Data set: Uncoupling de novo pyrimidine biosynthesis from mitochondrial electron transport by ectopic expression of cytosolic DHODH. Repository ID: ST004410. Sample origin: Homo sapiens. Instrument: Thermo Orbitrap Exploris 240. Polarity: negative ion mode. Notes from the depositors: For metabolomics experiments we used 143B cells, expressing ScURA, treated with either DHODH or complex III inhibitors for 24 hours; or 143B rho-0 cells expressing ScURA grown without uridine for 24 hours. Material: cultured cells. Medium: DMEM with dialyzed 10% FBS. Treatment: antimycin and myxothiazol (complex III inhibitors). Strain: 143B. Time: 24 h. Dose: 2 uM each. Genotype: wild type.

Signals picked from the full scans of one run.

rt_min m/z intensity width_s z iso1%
6.41 215.129 7.9e4 12 - -
6.44 784.149 1.6e5 11 - -
6.44 60.975 7.0e4 12 - -
6.46 60.987 3.1e5 8 - -
6.46 61.000 2.5e5 8 - -
6.46 185.082 1.1e5 35 - -
6.46 766.670 1.0e5 10 - -
6.46 252.941 1.0e5 7 - -
6.46 130.889 9.9e4 33 - -
6.46 213.186 9.0e4 15 - -
6.47 174.957 8.7e5 43 - -
6.47 801.337 1.1e5 8 - -
6.49 164.839 4.6e5 4 - -
6.49 102.056 6.6e4 9 - -
6.49 238.128 6.2e4 6 - -
6.49 254.221 6.0e4 25 - -
6.51 839.337 1.1e5 7 - -
6.51 658.665 1.0e5 8 - -
6.52 786.333 1.4e5 4 - -
6.52 462.989 1.2e5 11 - -
6.52 362.102 9.4e4 10 - -
6.54 61.000 3.0e5 4 - -
6.54 401.215 9.5e4 7 - -
6.55 838.671 2.0e5 17 - -
6.55 271.228 1.4e5 10 - -
6.57 70.946 9.5e5 16 - -
6.57 281.249 1.9e5 49 - -
6.57 785.669 1.1e5 21 - -
6.57 99.045 8.5e4 43 - -
6.57 515.992 8.2e4 6 - -
6.57 199.097 7.4e4 9 - -
6.57 346.890 6.3e4 16 - -
6.57 184.961 6.1e4 5 - -
6.58 217.048 1.6e6 7 1 11
6.58 87.009 1.3e6 20 - -
6.58 226.863 2.1e5 19 - -
6.58 587.994 7.6e4 5 - -
6.58 835.343 6.9e4 8 - -
6.60 181.072 2.9e5 5 - -
6.60 269.248 1.0e5 32 - -
6.60 288.877 9.1e4 25 - -
6.60 71.014 7.0e4 6 - -
6.61 222.044 1.2e5 13 - -
6.61 157.037 8.1e4 11 - -
6.61 143.108 6.7e4 11 - -
6.63 72.943 9.1e5 18 - -
6.63 426.321 6.2e4 9 - -
6.63 125.946 5.8e4 7 - -
6.65 837.341 2.3e5 8 - -
6.65 804.001 8.6e4 7 - -
6.65 282.252 5.9e4 7 - -
6.65 144.992 5.9e4 6 - -
6.66 197.808 3.5e5 6 - -
6.66 136.892 2.5e5 9 - -
6.66 199.134 1.0e5 35 - -
6.66 286.880 1.0e5 29 - -
6.66 217.052 7.3e4 11 - -
6.66 115.076 6.5e4 4 - -
6.66 237.134 5.1e4 12 - -
6.68 70.946 1.2e6 7 - -
6.68 118.993 2.6e5 17 - -
6.68 840.669 8.6e4 10 - -
6.68 132.868 7.0e4 16 - -
6.68 142.051 6.6e4 12 - -
6.68 103.040 6.6e4 21 - -
6.68 146.867 6.0e4 21 - -
6.68 394.975 5.3e4 7 - -
6.68 217.045 4.9e4 13 - -
6.69 117.019 9.2e5 14 - -
6.69 219.045 7.2e5 15 1 10
6.69 164.840 3.5e5 12 - -
6.69 801.340 1.3e5 9 - -
6.69 289.070 1.2e5 15 - -
6.69 489.490 8.4e4 7 - -
6.69 121.029 8.1e4 16 - -
6.69 496.993 6.5e4 7 - -
6.69 144.870 6.4e4 9 - -
6.71 72.943 1.3e6 5 - -
6.71 782.340 9.6e4 9 - -
6.71 125.001 4.3e4 6 - -
6.72 61.988 2.1e6 11 - -
6.72 70.946 1.6e6 3 - -
6.72 87.009 1.1e6 6 - -
6.72 181.072 3.5e5 11 - -
6.72 766.668 1.1e5 5 - -
6.72 676.333 1.1e5 9 - -
6.72 213.150 9.0e4 28 - -
6.72 407.988 5.4e4 5 - -
6.72 227.129 4.0e4 9 - -
6.74 281.078 5.0e5 17 1 22
6.74 463.987 6.3e4 8 - -
6.74 130.059 5.8e4 14 - -
6.76 61.996 1.9e6 18 - -
6.76 659.331 7.3e4 6 - -
6.76 96.009 6.7e4 20 - -
6.76 76.970 5.6e4 7 - -
6.77 60.994 2.0e6 4 - -
6.77 117.019 1.1e6 5 - -
6.77 290.088 1.9e5 13 - -
6.77 498.324 1.1e5 17 - -
